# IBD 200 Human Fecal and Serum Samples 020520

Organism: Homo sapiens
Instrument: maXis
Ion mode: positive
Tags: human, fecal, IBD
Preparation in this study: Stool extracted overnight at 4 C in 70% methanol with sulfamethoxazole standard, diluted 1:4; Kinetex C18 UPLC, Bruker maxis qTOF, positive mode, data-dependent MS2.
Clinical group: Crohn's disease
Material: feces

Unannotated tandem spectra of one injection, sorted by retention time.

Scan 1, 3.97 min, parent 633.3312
very strong (> 70 %): 633.3376 | medium (10–30 %): 630.3290 | weak (≤ 10 %): 89.0584 133.0836 177.1105 331.1722 349.1808 371.2237 437.2303 481.2631 630.8317 631.3320 631.8301

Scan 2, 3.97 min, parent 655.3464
very strong (> 70 %): 655.3503 | medium (10–30 %): 133.0844 652.3441 | weak (≤ 10 %): 89.0586 111.0419 155.0676 177.1101 221.1361 239.1449 283.1711 327.1901 349.1817 371.2231 463.2544 481.2537 652.8445 653.3386 653.8354

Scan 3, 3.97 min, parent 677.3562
very strong (> 70 %): 677.3636 | medium (10–30 %): 674.3550 674.8549 | weak (≤ 10 %): 133.0840 201.1039 481.2608 570.5007 611.3362 611.8306 612.3368 630.3145 630.7944 633.3323 634.1223 651.1285 675.3598 675.7134 675.8503

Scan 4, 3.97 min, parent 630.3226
very strong (> 70 %): 630.3290 | medium (10–30 %): 133.0845 | weak (≤ 10 %): 89.0587 111.0442 177.1140 217.1028 239.1194 261.1294 287.1465 305.1532 327.1965 349.1844 393.2131 437.2352 438.2375 481.2545 622.3462 622.8505

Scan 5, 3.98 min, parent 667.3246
very strong (> 70 %): 633.3370 633.8403 641.3207 | strong (30–70 %): 133.0845 634.3453 641.8206 | medium (10–30 %): 89.0596 177.1076 261.1270 305.1555 349.1794 393.2055 437.2334 622.0389 642.3224 644.3473 | weak (≤ 10 %): 525.2859 634.8351

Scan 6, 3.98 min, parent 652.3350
very strong (> 70 %): 652.3427 | strong (30–70 %): 133.0837 | medium (10–30 %): 87.0426 89.0575 177.1114 283.1732 644.3671 | weak (≤ 10 %): 131.0722 175.0953 199.0906 221.1410 239.1482 261.1280 331.1758 375.1971 419.2299 481.2635 556.8538

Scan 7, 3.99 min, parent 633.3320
very strong (> 70 %): 633.3376 | medium (10–30 %): 630.3284 | weak (≤ 10 %): 87.0428 89.0586 133.0844 134.0856 155.0698 177.1089 195.1204 239.1456 243.1192 287.1468 327.1985 349.1814 419.2242 481.2618 630.8318 631.3312

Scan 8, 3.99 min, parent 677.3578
very strong (> 70 %): 677.3636 | medium (10–30 %): 674.3559 674.8605 | weak (≤ 10 %): 87.0440 89.0582 131.0686 133.0842 155.0695 177.1098 199.0936 261.1251 287.1437 305.1578 327.2004 481.2603 666.3743 675.3657 675.8548

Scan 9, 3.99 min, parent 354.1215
very strong (> 70 %): 210.0353 | strong (30–70 %): 221.1053 253.0780 | medium (10–30 %): 211.0381 247.1209 279.0910 354.1239 | weak (≤ 10 %): 183.0196 209.0229 212.0336 222.1076 254.0802

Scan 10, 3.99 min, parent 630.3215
very strong (> 70 %): 630.3290 | strong (30–70 %): 89.0588 133.0837 | medium (10–30 %): 177.1097 | weak (≤ 10 %): 73.0263 87.0448 113.0566 131.0676 199.0975 219.1206 239.1453 243.1255 261.1298 287.1479 331.1702 375.1984 419.2231 481.2603

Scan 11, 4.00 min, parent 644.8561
very strong (> 70 %): 133.0840 | strong (30–70 %): 89.0581 177.1098 305.1550 349.1820 393.2070 437.2363 | medium (10–30 %): 87.0430 155.0660 173.0775 217.1017 243.1199 261.1270 287.1480 331.1751 525.2931 611.8270 644.8572

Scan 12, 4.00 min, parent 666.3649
very strong (> 70 %): 633.3394 633.8403 | strong (30–70 %): 133.0844 641.3188 663.3369 | medium (10–30 %): 89.0589 177.1103 261.1268 287.1452 305.1593 349.1836 393.2061 481.2543 525.2949 622.0336 634.3489 641.8245 642.3189

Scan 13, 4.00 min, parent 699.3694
very strong (> 70 %): 699.3765 | medium (10–30 %): 696.3686 | weak (≤ 10 %): 133.0836 177.1142 217.1045 261.1297 305.1526 353.2127 393.2056 608.3055 633.3345 633.8326 644.0112 652.3283 652.8253 678.3540 696.8652 697.3793

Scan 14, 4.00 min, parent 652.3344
very strong (> 70 %): 652.3418 | medium (10–30 %): 89.0581 133.0843 | weak (≤ 10 %): 117.0891 131.0682 155.0692 177.1092 199.0927 230.1137 287.1449 305.1559 349.1799 393.2076 419.2262 481.2555 644.3620 644.8618 645.3590

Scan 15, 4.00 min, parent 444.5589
very strong (> 70 %): 302.1401 | strong (30–70 %): 188.0701 291.1962 | medium (10–30 %): 218.1585 322.9901 433.2090 442.8993

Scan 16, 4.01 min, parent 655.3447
very strong (> 70 %): 655.3508 | medium (10–30 %): 652.3417 | weak (≤ 10 %): 87.0437 89.0588 133.0842 177.1106 199.0954 261.1281 283.1755 287.1448 305.1565 349.1808 393.2077 419.2243 437.2351 481.2589 652.8411 653.3445

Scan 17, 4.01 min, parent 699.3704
very strong (> 70 %): 699.3770 | medium (10–30 %): 696.3664 696.8685 | weak (≤ 10 %): 89.0567 90.0589 133.0851 177.1100 229.1431 239.1415 261.1317 305.1526 633.3482 644.0067 655.3555 675.3085 688.8795 697.3625 697.8677

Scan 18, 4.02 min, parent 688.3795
very strong (> 70 %): 655.3510 663.3314 | strong (30–70 %): 133.0851 655.8500 663.8419 685.3416 | medium (10–30 %): 89.0585 177.1106 261.1296 305.1519 349.1812 393.2045 481.2618 525.2892 656.3542 656.8570 664.3369 688.3774

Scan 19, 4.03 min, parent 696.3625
very strong (> 70 %): 133.0832 696.3657 | strong (30–70 %): 89.0590 177.1110 | medium (10–30 %): 221.1358 239.1452 261.1282 283.1709 287.1434 327.2040 372.2290 375.2031 393.2245 437.2277 459.2754 632.0566 652.3024 693.8401

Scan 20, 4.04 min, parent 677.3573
very strong (> 70 %): 677.3647 | medium (10–30 %): 674.3547 674.8566 | weak (≤ 10 %): 87.0431 89.0580 133.0845 177.1089 239.1484 261.1300 287.1516 305.1560 327.2004 437.2343 481.2634 666.3743 666.8630 675.3566 675.8551

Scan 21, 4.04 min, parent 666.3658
very strong (> 70 %): 133.0831 | strong (30–70 %): 89.0590 177.1090 305.1541 393.2056 437.2339 481.2588 | medium (10–30 %): 131.0686 175.0948 221.1364 261.1278 287.1475 331.1738 349.1805 375.2032 419.2203 525.2861 666.3649

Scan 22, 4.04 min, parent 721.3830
very strong (> 70 %): 721.3897 | medium (10–30 %): 718.3844 | weak (≤ 10 %): 133.0836 163.0684 177.1085 183.0789 221.1393 243.1181 327.2002 371.2229 376.1982 437.2336 481.2620 655.3488 655.8613 718.8806 719.2811 719.3859

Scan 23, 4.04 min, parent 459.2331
very strong (> 70 %): 457.2317 459.2384 | medium (10–30 %): 133.0846 173.0701 262.9221 314.8790 331.8680 340.8683 388.8881 414.2451

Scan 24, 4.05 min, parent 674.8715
very strong (> 70 %): 89.0589 133.0842 | strong (30–70 %): 177.1111 221.1357 | medium (10–30 %): 87.0432 134.0869 155.0692 243.1227 263.1454 283.1730 349.1770 371.2228 375.2019 393.2100 419.2230 481.2597 666.3718 666.8670

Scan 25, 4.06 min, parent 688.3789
very strong (> 70 %): 133.0838 | strong (30–70 %): 89.0590 177.1110 437.2342 | medium (10–30 %): 199.0917 243.1194 261.1298 287.1470 305.1547 331.1758 349.1812 375.1978 393.2101 481.2621 525.2874 686.3652 688.3815 | weak (≤ 10 %): 613.3526

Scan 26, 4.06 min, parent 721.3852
very strong (> 70 %): 721.3915 | medium (10–30 %): 89.0578 133.0854 177.1123 718.3818 718.8859 | weak (≤ 10 %): 134.0882 155.0684 221.1393 261.1281 305.1633 327.2008 331.1750 371.2263 437.2343 463.2484 525.2892 719.3846

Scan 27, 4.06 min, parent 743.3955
very strong (> 70 %): 743.4023 | medium (10–30 %): 740.3909 | weak (≤ 10 %): 89.0571 133.0831 155.0710 177.1117 221.1397 393.2166 437.2429 481.2542 614.3548 644.0092 677.3576 678.3753 696.3299 733.4086 740.8922 741.4026

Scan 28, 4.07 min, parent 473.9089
very strong (> 70 %): 473.9133 | strong (30–70 %): 471.9041 472.2410 | medium (10–30 %): 133.0833 180.0993 | weak (≤ 10 %): 89.0601 303.1656 332.9775 342.1621 393.2044 408.0068 414.0280 437.2379

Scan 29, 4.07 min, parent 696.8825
very strong (> 70 %): 133.0843 177.1110 | strong (30–70 %): 89.0584 688.8959 | medium (10–30 %): 195.1179 199.0928 217.1038 221.1409 239.1493 283.1713 287.1456 305.1547 327.1961 331.1755 349.1807 393.2072 481.2542 688.3867

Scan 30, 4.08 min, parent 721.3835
very strong (> 70 %): 721.3909 | medium (10–30 %): 718.3796 | weak (≤ 10 %): 89.0582 133.0845 134.0877 177.1082 221.1361 239.1454 327.2001 349.1794 371.2262 393.2112 481.2667 525.2863 710.3982 718.8823 719.3893 719.8832

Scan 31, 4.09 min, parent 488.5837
very strong (> 70 %): 488.5880 | strong (30–70 %): 486.5830 | medium (10–30 %): 486.9221 | weak (≤ 10 %): 89.0579 133.0841 286.2967 305.1566 380.8687 393.2112 406.1500 437.2378 481.2684 482.2691 486.3290

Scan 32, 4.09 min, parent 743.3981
very strong (> 70 %): 743.4030 | medium (10–30 %): 133.0846 740.4031 740.8939 741.3918 | weak (≤ 10 %): 89.0584 177.1097 221.1369 283.1724 327.2020 371.2276 375.1980 415.2516 419.2233 437.2336 507.2787 525.2785 741.8917

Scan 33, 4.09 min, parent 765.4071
very strong (> 70 %): 765.4185 | medium (10–30 %): 762.4029 762.9069 | weak (≤ 10 %): 133.0819 177.1103 239.1478 305.1619 349.1839 415.2491 721.9136

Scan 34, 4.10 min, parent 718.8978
very strong (> 70 %): 133.0832 | strong (30–70 %): 89.0586 177.1095 710.3975 | medium (10–30 %): 131.0694 239.1538 283.1697 287.1443 331.1732 349.1862 375.2018 437.2263 481.2608 525.2893 569.3152 656.0248 710.9017 711.4048

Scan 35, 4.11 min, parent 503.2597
very strong (> 70 %): 503.2638 | strong (30–70 %): 501.2575 501.5894 | weak (≤ 10 %): 89.0585 116.0742 133.0861 177.1080 233.0587 374.7651 393.2091 437.2388 481.2649 491.9159 492.2437

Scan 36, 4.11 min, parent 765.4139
very strong (> 70 %): 765.4171 | medium (10–30 %): 133.0836 177.1102 762.4089 | weak (≤ 10 %): 87.0411 89.0590 239.1435 305.1556 309.1868 349.1866 762.9072 763.4301

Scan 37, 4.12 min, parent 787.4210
very strong (> 70 %): 787.4285 | medium (10–30 %): 784.4212 784.9222 | weak (≤ 10 %): 113.0574 133.0836 177.1100 221.1347 327.1926 372.2379 437.2348 459.2829 740.3810 741.3653 754.4081 777.9629 785.4282

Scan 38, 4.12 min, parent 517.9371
very strong (> 70 %): 517.9358 | medium (10–30 %): 133.0858 437.2333 515.9305 516.2702 | weak (≤ 10 %): 89.0555 113.0563 164.1118 195.0600 262.0359 306.1604 386.9239 400.8673 481.2668 482.2583

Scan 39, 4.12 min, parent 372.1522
very strong (> 70 %): 148.0487 176.0798 | medium (10–30 %): 148.0849 372.1572 | weak (≤ 10 %): 78.0332 133.0733 149.0520 177.0820

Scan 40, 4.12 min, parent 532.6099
very strong (> 70 %): 532.6125 | strong (30–70 %): 530.6099 | medium (10–30 %): 89.0593 133.0820 177.1074 481.2550 530.9505 | weak (≤ 10 %): 144.0762 189.1022 305.1569 331.1746 349.1793 427.8557 437.2323 478.2702 496.2716 518.2787 521.2551

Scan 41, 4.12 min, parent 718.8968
very strong (> 70 %): 133.0844 177.1101 | strong (30–70 %): 89.0581 | medium (10–30 %): 87.0422 134.0882 228.1300 283.1742 287.1514 327.1990 331.1780 332.1811 371.2238 375.1987 419.2250 718.8884 | weak (≤ 10 %): 155.0667 306.1585 710.9089

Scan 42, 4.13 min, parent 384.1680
very strong (> 70 %): 253.0771 | strong (30–70 %): 221.1050 279.0931 | medium (10–30 %): 210.0349 247.1211 254.0807 | weak (≤ 10 %): 158.1158 211.0369 222.1085 248.1241 255.0749 280.0964 384.1714

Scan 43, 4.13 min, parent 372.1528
very strong (> 70 %): 148.0483 176.0797 | medium (10–30 %): 148.0845 372.1555 | weak (≤ 10 %): 78.0338 96.0430 149.0515 149.0880 177.0824

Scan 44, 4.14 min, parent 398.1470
very strong (> 70 %): 253.0772 | strong (30–70 %): 221.1050 279.0931 | medium (10–30 %): 210.0350 247.1219 254.0800 | weak (≤ 10 %): 172.0946 222.1076 248.1241 255.0732 280.0909 281.0946 398.1506

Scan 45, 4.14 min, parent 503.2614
very strong (> 70 %): 503.2639 | medium (10–30 %): 89.0591 393.2043 437.2336 481.2699 501.2581 501.5965 | weak (≤ 10 %): 90.0605 133.0836 177.1089 199.0948 217.1047 218.1023 261.1339 305.1620 331.1719 349.1820 488.2796

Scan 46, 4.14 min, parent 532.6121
very strong (> 70 %): 532.6157 | strong (30–70 %): 530.6084 | medium (10–30 %): 89.0580 133.0854 393.2029 437.2343 530.9395 | weak (≤ 10 %): 177.1106 193.0605 195.1178 217.1084 261.1268 305.1533 445.8896 481.2621 501.2435 525.2873 526.2617

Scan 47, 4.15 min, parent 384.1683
very strong (> 70 %): 253.0773 | strong (30–70 %): 221.1050 | medium (10–30 %): 210.0352 247.1214 254.0805 279.0933 | weak (≤ 10 %): 158.1151 211.0369 222.1090 255.0750 280.0959 384.1718

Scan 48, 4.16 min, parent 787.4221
very strong (> 70 %): 787.4289 | medium (10–30 %): 133.0833 784.4241 784.9167 | weak (≤ 10 %): 89.0580 131.0706 155.0730 177.1083 199.0927 239.1533 265.1597 307.1715 309.6636 327.2018 349.1843 785.4349 785.9047

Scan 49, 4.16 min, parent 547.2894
very strong (> 70 %): 547.2900 | strong (30–70 %): 545.2807 | medium (10–30 %): 89.0583 133.0843 177.1106 437.2292 481.2608 503.2627 525.2867 545.6177 | weak (≤ 10 %): 313.8658 393.2141 398.0430 492.2526 545.3546

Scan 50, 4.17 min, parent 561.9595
very strong (> 70 %): 561.9656 | strong (30–70 %): 559.9628 | medium (10–30 %): 89.0579 133.0861 305.1534 559.1326 560.2966 | weak (≤ 10 %): 158.9607 177.1148 243.1317 393.2022 517.9564 518.2702 530.9177 552.6102 560.1229 560.2512

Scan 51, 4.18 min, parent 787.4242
very strong (> 70 %): 787.4313 | medium (10–30 %): 89.0586 133.0845 177.1091 784.4111 | weak (≤ 10 %): 95.0462 131.0673 134.0855 157.0847 178.1108 221.1339 283.1707 327.1945 376.2087 504.3106 595.3318 784.9229 785.4443

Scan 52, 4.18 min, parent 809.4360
very strong (> 70 %): 809.4418 | medium (10–30 %): 89.0584 133.0854 177.1078 806.4317 806.9316 807.4480 | weak (≤ 10 %): 569.3056 644.0090 798.4555 806.3511

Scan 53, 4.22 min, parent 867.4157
very strong (> 70 %): 440.1768 | medium (10–30 %): 180.1011 303.1686 304.1701 441.1849 565.2668 | weak (≤ 10 %): 301.1507 440.0547 442.1815 566.2711

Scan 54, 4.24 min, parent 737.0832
very strong (> 70 %): 644.0110 | strong (30–70 %): 133.0836 | medium (10–30 %): 89.0594 115.0356 134.0893 177.1121 221.1359 239.1461 283.1751 327.1980 371.2271 437.2372 459.2840 645.0102 | weak (≤ 10 %): 219.1190 309.1893 525.2908 569.3250

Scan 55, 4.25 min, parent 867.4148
very strong (> 70 %): 440.1756 | strong (30–70 %): 303.1689 | medium (10–30 %): 304.1655 441.1785 565.2618 | weak (≤ 10 %): 180.0993 181.0983 291.1664 442.1875 468.2445 566.2549 567.2651

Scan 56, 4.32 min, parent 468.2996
very strong (> 70 %): 110.0685 156.0753 | strong (30–70 %): 422.2979 | medium (10–30 %): 107.0843 111.0651 112.0840 123.0781 130.9967 157.0780 180.1008 277.2133 336.9756 380.8524 398.3369 423.3010 424.3083

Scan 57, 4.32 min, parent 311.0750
very strong (> 70 %): 108.0429 156.0748 | strong (30–70 %): 92.0478 | medium (10–30 %): 154.0590 156.0093 173.0546 | weak (≤ 10 %): 80.0496 93.0548 109.0462 110.0598 127.0492 141.0517 155.0650 157.0762 218.0180 230.0790 245.1012 311.0760

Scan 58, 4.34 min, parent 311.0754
very strong (> 70 %): 156.0749 | strong (30–70 %): 92.0483 108.0428 | medium (10–30 %): 141.0521 154.0590 156.0094 173.0566 | weak (≤ 10 %): 65.0388 93.0533 109.0443 124.0492 125.0562 127.0481 155.0661 157.0768 218.0211 245.1015 311.0791

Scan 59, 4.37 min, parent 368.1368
very strong (> 70 %): 210.0354 253.0768 | strong (30–70 %): 221.1055 | medium (10–30 %): 222.1089 247.1207 254.0799 279.0910 | weak (≤ 10 %): 142.0869 202.0324 207.0564 209.0319 211.0347 255.0740 280.1017 281.0943

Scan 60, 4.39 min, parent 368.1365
very strong (> 70 %): 210.0348 221.1045 253.0758 | medium (10–30 %): 209.0271 211.0351 222.1064 247.1214 254.0804 279.0931 368.1414 | weak (≤ 10 %): 142.0855 183.0255 248.1210 255.0778
